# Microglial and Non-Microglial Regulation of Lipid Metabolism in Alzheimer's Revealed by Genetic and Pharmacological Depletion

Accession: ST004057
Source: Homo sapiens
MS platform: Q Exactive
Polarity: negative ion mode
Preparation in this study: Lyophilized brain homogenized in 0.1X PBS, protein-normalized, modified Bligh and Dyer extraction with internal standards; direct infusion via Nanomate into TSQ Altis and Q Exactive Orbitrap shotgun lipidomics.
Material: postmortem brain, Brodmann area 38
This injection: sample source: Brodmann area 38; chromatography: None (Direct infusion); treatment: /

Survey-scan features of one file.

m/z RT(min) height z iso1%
753.557 3.64 7.3e4 - -
718.459 3.65 5.8e4 - -
983.838 3.65 5.5e4 - -
851.555 3.65 5.4e4 - -
769.528 3.66 8.0e4 - -
726.365 3.66 7.1e4 - -
700.981 3.66 5.0e4 - -
659.379 3.66 4.7e4 - -
811.561 3.67 8.0e4 - -
560.330 3.67 3.6e4 - -
849.504 3.68 5.7e4 - -
665.433 3.69 6.6e4 - -
574.309 3.70 7.8e4 - -
580.358 3.70 7.6e4 - -
754.568 3.70 7.4e4 - -
780.583 3.70 7.0e4 - -
699.974 3.71 6.9e4 - -
771.530 3.71 5.7e4 - -
607.883 3.71 5.4e4 - -
673.388 3.71 5.1e4 - -
618.875 3.72 8.0e4 - -
750.475 3.72 7.2e4 - -
647.611 3.72 4.9e4 - -
772.479 3.72 4.9e4 - -
678.459 3.72 9.8e4 - -
786.559 3.72 7.2e4 1 67
877.619 3.72 6.3e4 - -
596.466 3.72 4.8e4 - -
834.781 3.72 4.7e4 - -
724.426 3.73 4.6e4 - -
931.629 3.73 4.6e4 - -
826.509 3.74 6.5e4 - -
625.938 3.74 6.0e4 - -
624.948 3.74 5.5e4 - -
810.938 3.74 3.9e4 - -
741.010 3.76 6.0e4 - -
975.914 3.76 5.0e4 - -
954.834 3.76 3.4e4 - -
581.509 3.77 6.3e4 - -
724.443 3.77 6.0e4 - -
822.572 3.77 5.4e4 - -
741.377 3.78 6.8e4 - -
755.535 3.78 5.9e4 - -
753.011 3.78 4.8e4 - -
718.461 3.78 4.7e4 - -
834.262 3.78 4.6e4 - -
731.499 3.79 5.5e4 - -
690.939 3.79 4.8e4 - -
773.547 3.79 7.8e4 - -
846.521 3.80 7.2e4 - -
880.506 3.80 6.7e4 - -
871.563 3.80 5.7e4 - -
584.351 3.80 5.5e4 - -
904.940 3.80 5.2e4 - -
759.494 3.80 4.8e4 - -
798.557 3.80 4.8e4 - -
692.460 3.80 4.3e4 - -
572.476 3.83 8.2e4 - -
805.514 3.83 7.2e4 - -
732.475 3.83 6.4e4 - -
847.524 3.83 5.4e4 - -
759.973 3.83 5.4e4 - -
834.781 3.83 4.9e4 - -
863.613 3.83 4.5e4 - -
570.335 3.84 7.4e4 - -
796.511 3.84 6.8e4 - -
855.494 3.84 6.4e4 - -
854.490 3.84 5.4e4 - -
875.603 3.84 5.3e4 - -
958.913 3.84 5.3e4 - -
780.523 3.85 9.6e4 - -
701.487 3.85 8.6e4 - -
805.552 3.85 8.2e4 - -
825.925 3.85 7.6e4 - -
588.488 3.85 6.9e4 - -
630.535 3.85 6.6e4 - -
821.849 3.85 6.2e4 - -
824.569 3.85 4.7e4 - -
592.860 3.86 9.9e4 - -
728.506 3.86 9.4e4 - -
591.224 3.86 6.5e4 - -
862.646 3.86 3.8e4 - -
676.943 3.86 8.9e4 - -
725.932 3.86 8.5e4 - -
835.483 3.87 8.3e4 - -
715.501 3.87 7.2e4 - -
786.559 3.87 6.6e4 - -
701.989 3.87 6.4e4 - -
807.567 3.87 5.5e4 - -
870.614 3.87 5.4e4 - -
908.918 3.87 5.2e4 - -
651.401 3.87 4.9e4 - -
726.365 3.88 7.6e4 - -
607.883 3.88 6.5e4 - -
950.524 3.88 4.7e4 - -
701.525 3.89 1.0e5 - -
796.569 3.89 8.1e4 - -
903.599 3.92 4.8e4 - -
769.528 3.93 7.1e4 - -
753.009 3.93 5.3e4 - -
698.966 3.94 7.3e4 - -
700.478 3.94 6.8e4 - -
775.504 3.94 5.1e4 - -
798.557 3.96 7.5e4 - -
729.557 3.96 6.6e4 - -
811.561 3.96 6.4e4 - -
769.551 3.96 5.9e4 - -
858.463 3.97 7.2e4 - -
741.378 3.97 6.4e4 - -
753.556 3.97 6.0e4 - -
